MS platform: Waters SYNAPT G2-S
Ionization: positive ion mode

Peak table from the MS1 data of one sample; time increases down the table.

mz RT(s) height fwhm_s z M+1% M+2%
150.978 580 2.5e2 28 - - -
259.153 580 2.4e2 56 - - -
536.164 584 1.5e3 12 - - -
282.221 584 1.2e3 51 - - -
420.884 584 7.7e2 64 - - -
185.889 584 6.4e2 72 - - -
388.851 584 5.7e2 72 - - -
250.179 584 5.5e2 123 - - -
175.133 584 5.5e2 80 - - -
349.183 584 3.6e2 48 - - -
160.097 584 3.1e2 56 - - -
139.124 584 2.7e2 72 - - -
359.202 584 2.6e2 61 - - -
524.830 584 2.3e2 36 - - -
378.899 588 7.8e2 175 - - -
289.153 588 7.0e2 31 - - -
100.076 588 4.3e2 41 - - -
353.265 588 2.9e2 48 - - -
150.092 588 2.7e2 51 - - -
504.847 588 2.4e2 40 - - -
178.159 588 2.4e2 33 - - -
203.066 588 2.2e2 43 - - -
126.067 588 2.1e2 44 - - -
199.181 592 1.1e3 207 - - -
343.132 592 8.0e2 36 - - -
375.213 592 6.2e2 51 - - -
350.254 592 5.6e2 96 - - -
488.872 592 5.6e2 24 - - -
136.022 592 5.0e2 39 - - -
268.850 592 4.6e2 95 - - -
150.128 592 4.6e2 84 - - -
545.400 592 4.1e2 20 - - -
138.092 592 3.7e2 59 - - -
227.128 592 3.7e2 41 - - -
195.122 592 3.1e2 28 - - -
122.924 592 3.0e2 59 - - -
405.170 592 2.3e2 20 - - -
189.051 592 2.2e2 28 - - -
378.823 592 2.1e2 36 - - -
592.806 592 2.0e2 56 - - -
457.349 596 1.4e3 20 - - -
114.066 596 1.1e3 120 - - -
125.091 596 8.4e2 103 - - -
501.376 596 8.2e2 15 - - -
498.898 596 6.7e2 143 - - -
164.118 596 4.5e2 53 - - -
582.861 596 4.4e2 80 - - -
361.147 596 4.3e2 112 - - -
235.130 596 3.7e2 194 - - -
242.850 596 2.9e2 36 - - -
141.066 596 2.7e2 28 - - -
838.831 596 2.5e2 28 - - -
230.143 600 1.3e3 72 - - -
179.064 600 1.3e3 203 - - -
243.121 600 1.2e3 246 - - -
261.131 600 1.1e3 255 - - -
379.113 600 8.6e2 15 - - -
327.100 600 8.2e2 20 - - -
230.248 600 7.9e2 156 - - -
251.124 600 5.4e2 71 - - -
293.173 600 5.3e2 48 - - -
313.162 600 5.1e2 48 - - -
343.170 600 3.4e2 23 - - -
329.156 600 2.7e2 31 - - -
466.318 603 1.2e3 20 - - -
174.128 603 1.1e3 162 - - -
249.183 603 9.6e2 23 - - -
162.103 603 7.3e2 69 - - -
176.118 603 5.9e2 36 - - -
447.100 603 5.5e2 33 - - -
151.087 603 5.4e2 52 - - -
193.132 603 4.6e2 84 - - -
156.081 603 4.3e2 39 - - -
313.124 603 3.9e2 28 - - -
277.178 603 3.7e2 72 - - -
188.119 603 3.2e2 43 - - -
191.105 603 3.2e2 48 - - -
120.081 603 2.4e2 116 - - -
179.129 603 2.1e2 44 - - -
161.019 608 5.4e2 72 - - -
611.184 608 3.3e2 71 - - -
422.880 608 3.2e2 84 - - -
299.183 608 3.2e2 96 - - -
152.082 608 3.1e2 52 - - -
207.124 608 2.6e2 39 - - -
313.213 608 2.0e2 23 - - -
228.270 608 1.6e2 52 - - -
442.302 608 1.4e2 24 - - -
125.071 611 6.9e2 135 - - -
255.120 611 6.5e2 155 - - -
770.843 611 4.8e2 31 - - -
421.236 611 3.4e2 33 - - -
290.074 611 3.3e2 104 - - -
221.077 611 2.9e2 56 - - -
165.102 611 2.9e2 64 - - -
118.065 611 2.8e2 41 - - -
381.108 611 2.2e2 60 - - -
136.075 611 2.0e2 24 - - -
192.113 611 1.8e2 83 - - -
427.338 616 2.5e3 16 - - -
495.338 616 1.4e3 28 - - -
471.366 616 1.3e3 12 - - -
339.286 616 1.2e3 12 - - -
320.864 616 8.9e2 100 1 25 -
515.390 616 8.4e2 16 - - -
284.294 616 5.6e2 28 - - -
702.860 616 5.6e2 139 - - -
151.123 616 4.5e2 69 - - -
551.626 616 4.0e2 16 - - -
178.134 616 3.8e2 83 - - -
336.838 616 3.8e2 28 - - -
343.174 616 3.8e2 24 - - -
182.894 616 3.4e2 84 - - -
164.107 616 3.4e2 60 - - -
430.913 620 2.1e3 139 - - -
242.925 620 1.7e3 175 - - -
111.092 620 7.0e2 144 - - -
456.838 620 5.1e2 100 - - -
692.832 620 5.0e2 51 - - -
634.877 620 5.0e2 23 - - -
272.193 620 3.1e2 52 - - -
190.097 620 2.8e2 131 - - -
660.796 620 2.6e2 31 - - -
650.847 620 2.3e2 56 - - -
172.153 620 1.9e2 39 - - -
158.097 624 9.6e2 239 - - -
446.887 624 7.4e2 64 - - -
107.061 624 4.9e2 136 - - -
355.277 624 3.4e2 31 - - -
626.843 624 3.2e2 48 - - -
592.815 624 2.1e2 36 - - -
493.348 624 1.9e2 36 - - -
663.449 624 1.4e2 33 - - -
271.152 628 9.3e2 131 - - -
498.901 628 7.3e2 108 - - -
174.938 628 4.7e2 97 - - -
259.151 628 3.2e2 32 - - -
171.062 628 3.1e2 144 - - -
171.121 628 2.0e2 36 - - -
244.924 628 1.7e2 28 - - -
524.359 631 2.2e3 15 - - -
420.884 631 9.4e2 131 - - -
109.076 631 6.1e2 83 - - -
136.087 631 4.3e2 128 - - -
556.858 631 4.2e2 71 - - -
610.180 631 3.8e2 135 - - -
179.119 631 2.4e2 47 - - -
106.951 636 7.2e2 182 - - -
285.131 636 6.3e2 112 - - -
149.082 636 3.9e2 55 - - -
770.854 636 3.9e2 20 - - -
190.134 636 3.2e2 198 - - -
149.108 636 3.0e2 247 - - -
206.189 636 2.4e2 36 - - -
121.089 636 2.2e2 59 - - -
316.177 636 1.8e2 24 - - -
197.129 636 1.7e2 41 - - -
566.887 639 8.5e2 111 - - -
299.109 639 2.8e2 87 - - -
295.152 639 2.8e2 75 - - -
431.916 639 2.4e2 36 - - -
124.076 639 2.2e2 56 - - -
216.128 644 6.6e2 123 - - -
227.956 644 3.0e2 83 - - -
771.610 644 3.0e2 68 - - -
182.191 644 2.9e2 155 - - -
168.114 644 2.6e2 59 - - -
389.249 644 1.6e2 39 - - -
553.379 647 1.5e3 16 - - -
259.094 647 3.4e2 96 - - -
207.098 647 3.3e2 55 - - -
130.159 647 3.1e2 191 - - -
269.136 647 3.0e2 90 - - -
122.072 647 2.7e2 39 - - -
331.223 647 2.6e2 31 - - -
203.130 647 2.1e2 23 - - -
190.109 647 2.1e2 60 - - -
294.939 652 7.4e2 111 - - -
245.136 652 5.1e2 226 - - -
279.193 652 4.5e2 39 - - -
262.114 652 4.2e2 16 - - -
269.208 652 4.1e2 32 - - -
289.124 652 4.0e2 51 - - -
221.115 652 3.8e2 23 - - -
304.300 652 3.8e2 131 - - -
283.225 652 3.4e2 67 - - -
345.184 652 3.0e2 16 - - -
134.097 652 2.9e2 103 - - -
745.594 652 2.8e2 36 - - -
225.109 652 2.7e2 28 - - -
786.827 652 2.6e2 80 - - -
243.084 652 2.5e2 20 - - -
191.102 652 2.3e2 23 - - -
247.092 652 2.1e2 36 - - -
180.082 652 1.9e2 39 - - -
705.130 652 1.8e2 41 - - -
362.926 655 2.4e3 154 - - -
335.124 655 1.7e3 28 - - -
301.141 655 1.3e3 31 1 26 -
213.147 655 1.3e3 23 - - -
135.003 655 1.1e3 219 - - -
185.115 655 1.1e3 31 - - -
239.089 655 9.4e2 28 - - -
351.098 655 7.5e2 28 - - -
187.094 655 6.9e2 187 - - -
227.125 655 6.4e2 24 - - -
624.845 655 6.1e2 32 - - -
152.119 655 5.7e2 75 - - -
270.977 655 5.6e2 139 - - -
157.084 655 5.6e2 39 - - -
148.113 655 5.4e2 179 - - -
229.105 655 4.6e2 257 - - -
199.093 655 4.5e2 44 - - -
285.129 655 4.1e2 36 - - -
265.141 655 3.5e2 43 - - -
163.123 655 3.3e2 88 - - -
221.164 655 3.2e2 96 - - -
150.091 655 3.0e2 20 - - -
310.913 655 3.0e2 175 - - -
214.113 655 2.8e2 52 - - -
172.111 655 2.7e2 119 - - -
174.103 655 2.6e2 99 - - -
161.107 655 2.5e2 219 - - -
838.831 655 2.4e2 36 - - -
488.866 655 2.3e2 36 - - -
123.941 655 2.2e2 24 - - -
221.075 655 2.2e2 28 - - -
178.097 655 1.9e2 36 - - -
844.774 655 1.6e2 28 - - -
166.098 659 7.6e2 99 - - -
259.115 659 4.9e2 72 - - -
718.833 659 4.0e2 51 - - -
828.802 659 3.1e2 75 - - -
514.871 659 3.0e2 44 - - -
263.159 659 2.9e2 39 - - -
337.233 659 2.7e2 24 - - -
650.848 659 2.7e2 43 - - -
299.146 659 2.7e2 72 - - -
165.048 659 2.6e2 52 - - -
150.977 659 2.5e2 87 - - -
175.124 659 2.5e2 36 - - -
719.850 659 2.2e2 28 - - -
192.174 659 2.2e2 28 - - -
208.113 659 1.8e2 32 - - -
582.401 664 1.1e3 20 - - -
634.873 664 6.9e2 52 - - -
760.820 664 4.1e2 128 - - -
192.137 664 2.7e2 41 - - -
158.190 664 1.8e2 67 - - -
332.330 667 6.4e2 128 - - -
299.183 667 2.6e2 39 - - -
191.030 667 2.0e2 47 - - -
184.980 667 2.0e2 98 - - -
313.213 667 1.9e2 44 - - -
151.096 667 1.5e2 44 - - -
457.271 672 1.2e3 24 1 28 -
442.299 672 7.8e2 36 - - -
787.839 672 1.6e2 36 - - -
137.071 675 4.0e2 70 - - -
118.066 675 3.2e2 83 - - -
271.115 675 2.4e2 31 - - -
291.153 675 2.2e2 78 - - -
367.153 675 2.1e2 20 - - -
164.082 675 2.0e2 23 - - -
582.862 680 3.1e2 49 - - -
191.129 680 3.0e2 55 - - -
259.149 680 2.5e2 44 - - -
546.830 680 2.3e2 31 - - -
641.833 680 2.0e2 72 - - -
339.158 680 2.0e2 32 - - -
336.129 680 1.8e2 39 - - -
246.103 680 1.7e2 32 - - -
271.188 683 9.9e2 154 - - -
247.167 683 6.0e2 180 - - -
258.279 683 5.8e2 44 - - -
609.444 683 5.0e2 16 - - -
290.075 683 4.5e2 20 - - -
708.806 683 3.0e2 63 - - -
373.121 683 2.7e2 51 - - -
326.378 683 2.5e2 124 - - -
189.052 683 2.4e2 44 - - -
121.076 683 2.0e2 51 - - -
689.524 683 1.8e2 28 - - -
274.170 687 5.3e2 64 - - -
361.247 687 2.1e2 63 - - -
332.212 687 2.0e2 64 - - -
154.098 687 1.9e2 28 - - -
703.545 687 1.9e2 44 - - -
772.613 687 1.5e2 39 - - -
125.107 691 5.3e2 44 - - -
425.133 691 3.7e2 31 - - -
251.129 691 3.5e2 32 - - -
188.118 691 2.6e2 28 - - -
203.129 691 2.4e2 75 - - -
514.871 691 2.3e2 28 - - -
405.175 691 2.2e2 80 - - -
277.176 691 2.0e2 36 - - -
183.094 691 1.5e2 20 - - -
213.110 695 1.4e3 250 - - -
357.147 695 1.4e3 36 1 25 -
139.087 695 3.8e2 44 - - -
227.127 695 3.8e2 41 - - -
123.100 695 2.8e2 87 - - -
206.190 695 2.7e2 52 - - -
327.249 695 2.3e2 80 - - -
127.087 695 2.2e2 75 - - -
504.845 695 2.0e2 55 - - -
267.120 695 2.0e2 24 - - -
776.793 695 1.5e2 44 - - -
436.861 699 4.0e2 47 - - -
368.425 699 3.6e2 131 - - -
269.136 699 2.7e2 68 - - -
399.303 699 1.6e2 39 - - -
640.441 703 1.1e3 16 - - -
301.161 703 1.0e3 111 - - -
245.100 703 9.7e2 250 - - -
446.888 703 5.3e2 60 - - -
226.159 703 3.9e2 59 - - -
566.891 703 3.2e2 36 - - -
195.123 703 2.5e2 103 - - -
661.463 703 2.2e2 28 - - -
227.956 703 2.2e2 43 - - -
379.912 703 2.1e2 28 - - -
167.101 703 2.0e2 44 - - -
524.826 703 1.7e2 24 - - -
345.186 703 1.6e2 36 - - -
269.209 703 1.2e2 31 - - -
136.048 707 4.5e2 63 - - -
120.081 707 2.9e2 96 - - -
192.116 707 2.8e2 32 - - -
682.802 707 2.4e2 52 - - -
166.134 707 2.2e2 107 - - -
349.183 707 2.0e2 36 - - -
243.084 707 1.8e2 39 - - -
355.150 711 4.5e2 20 - - -
385.293 711 3.7e2 36 - - -
147.092 711 3.4e2 178 - - -
104.071 711 2.5e2 59 - - -
179.120 711 2.3e2 23 - - -
302.076 711 2.0e2 63 - - -
248.170 711 2.0e2 20 - - -
192.111 711 1.7e2 51 - - -
144.081 714 6.9e2 75 - - -
130.065 714 5.4e2 91 - - -
259.152 714 4.8e2 60 - - -
624.838 714 3.2e2 36 - - -
180.114 714 3.2e2 107 - - -
237.109 714 2.8e2 28 - - -
180.101 714 2.5e2 28 - - -
342.268 714 1.6e2 36 - - -
311.221 714 1.2e2 31 - - -
166.110 719 3.2e2 59 - - -
285.201 719 2.9e2 32 - - -
221.115 719 2.8e2 83 - - -
214.253 719 2.6e2 75 - - -
244.124 719 2.4e2 59 - - -
191.104 719 2.3e2 40 - - -
272.193 719 2.2e2 40 - - -
453.847 719 1.9e2 40 - - -
243.158 719 1.6e2 23 - - -
469.328 722 4.7e2 28 - - -
261.146 722 4.3e2 72 - - -
164.144 722 3.3e2 219 - - -
245.133 722 3.3e2 23 - - -
273.131 722 2.8e2 106 - - -
152.082 722 2.4e2 90 - - -
126.066 722 2.0e2 51 - - -
137.108 727 7.7e2 226 - - -
187.097 727 4.1e2 51 - - -
175.034 727 2.8e2 80 - - -
156.043 727 2.1e2 24 - - -
295.149 727 1.6e2 31 - - -
193.134 730 4.0e2 31 - - -
153.102 730 3.3e2 130 - - -
566.660 730 3.2e2 32 - - -
214.117 730 2.4e2 47 - - -
190.110 730 2.0e2 52 - - -
210.084 730 1.8e2 31 - - -
139.098 735 4.8e2 122 - - -
629.322 735 4.4e2 24 - - -
624.694 735 4.4e2 23 - - -
608.373 735 4.0e2 20 3 87 -
643.997 735 3.8e2 20 3 83 -
153.113 735 3.7e2 60 - - -
325.272 735 3.5e2 79 - - -
179.118 735 2.8e2 114 - - -
615.677 735 2.1e2 15 - - -
221.162 735 2.0e2 24 - - -
505.862 735 2.0e2 49 - - -
580.668 739 8.1e2 15 - - -
610.021 739 7.5e2 15 - - -
200.237 739 4.2e2 215 - - -
639.369 739 4.1e2 32 - - -
373.218 739 4.1e2 103 - - -
585.993 739 3.5e2 20 - - -
579.685 739 3.0e2 20 - - -
781.150 739 2.8e2 23 - - -
188.118 739 2.5e2 44 - - -
760.215 739 2.4e2 40 - - -
175.084 739 2.4e2 59 - - -
